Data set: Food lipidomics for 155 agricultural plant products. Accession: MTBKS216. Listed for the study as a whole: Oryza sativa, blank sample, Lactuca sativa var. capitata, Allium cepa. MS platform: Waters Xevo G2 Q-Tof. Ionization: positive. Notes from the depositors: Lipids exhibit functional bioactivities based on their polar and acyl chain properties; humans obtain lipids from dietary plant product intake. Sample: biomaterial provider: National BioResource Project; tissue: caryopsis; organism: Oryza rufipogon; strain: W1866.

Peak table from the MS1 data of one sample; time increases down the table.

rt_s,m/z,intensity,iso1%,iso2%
859,195.138,1.1e3,-,-
859,111.080,9.8e2,-,-
859,105.955,9.2e2,-,-
860,201.115,1.1e3,-,-
860,276.139,8.8e2,-,-
860,267.116,6.5e2,-,-
860,259.155,6.2e2,-,-
860,129.102,7.5e2,-,-
860,218.139,7.4e2,-,-
860,157.086,1.2e3,-,-
860,185.119,1.1e3,-,-
860,225.150,8.1e2,-,-
860,101.058,7.5e2,-,-
860,243.127,7.2e2,-,-
860,229.111,6.1e2,-,-
861,209.119,1.1e3,-,-
861,318.180,6.8e2,-,-
861,269.176,6.1e2,-,-
861,185.084,5.8e2,-,-
861,229.145,1.5e3,26,-
861,239.129,8.8e2,-,-
861,213.105,8.6e2,-,-
861,187.099,7.7e2,-,-
861,155.071,7.6e2,-,-
861,213.149,7.2e2,-,-
861,119.091,9.8e2,-,-
861,165.091,6.3e2,-,-
861,169.124,6.2e2,-,-
861,267.120,6.1e2,-,-
861,288.181,1.1e3,-,-
861,253.141,1.0e3,-,-
861,179.108,7.2e2,-,-
862,244.155,1.0e3,-,-
862,113.060,6.1e2,-,-
862,251.130,5.9e2,-,-
863,171.096,1.1e3,-,-
863,391.281,7.0e2,-,-
863,223.136,1.0e3,-,-
863,105.954,6.6e2,-,-
863,193.150,6.4e2,-,-
